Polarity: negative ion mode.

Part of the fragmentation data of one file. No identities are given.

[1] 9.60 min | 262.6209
|MZ|intensity|
|---|---|
|79.9580|4|
|96.9612|100|
|130.0176|10|
|131.0138|18|
|218.0314|4|
|219.0278|4|

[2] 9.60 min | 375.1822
|MZ|intensity|
|---|---|
|133.0941|3|
|217.0035|100|
|222.8193|3|
|233.0825|4|
|255.2015|3|
|293.1740|4|
|343.1562|4|
|354.9808|5|
|360.1582|15|
|375.1829|18|

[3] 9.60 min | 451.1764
|MZ|intensity|
|---|---|
|369.1739|100|
|370.1770|17|
|391.2851|80|
|392.2880|10|
|409.2963|2|
|451.1760|2|

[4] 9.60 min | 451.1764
|MZ|intensity|
|---|---|
|369.1739|100|
|370.1770|17|
|391.2851|80|
|392.2880|10|
|409.2963|2|
|451.1760|2|

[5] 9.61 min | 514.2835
|MZ|intensity|
|---|---|
|514.2835|100|

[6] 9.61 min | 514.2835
|MZ|intensity|
|---|---|
|514.2835|100|

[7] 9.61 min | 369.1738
|MZ|intensity|
|---|---|
|96.9607|2|
|369.1737|100|

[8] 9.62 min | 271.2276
|MZ|intensity|
|---|---|
|225.2223|1|
|271.2277|100|

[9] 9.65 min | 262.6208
|MZ|intensity|
|---|---|
|78.0560|4|
|96.9611|72|
|98.1214|5|
|130.0174|54|
|131.0139|100|
|207.2639|4|
|218.0314|24|
|219.0281|7|
|244.0273|10|

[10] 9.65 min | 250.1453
|MZ|intensity|
|---|---|
|250.1453|100|

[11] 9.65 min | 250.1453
|MZ|intensity|
|---|---|
|250.1453|100|

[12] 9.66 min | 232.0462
|MZ|intensity|
|---|---|
|79.9576|6|
|80.9656|4|
|96.9609|8|
|98.9958|2|
|105.9723|2|
|130.0172|7|
|172.0275|8|
|193.8368|2|
|214.1696|2|
|232.0464|100|
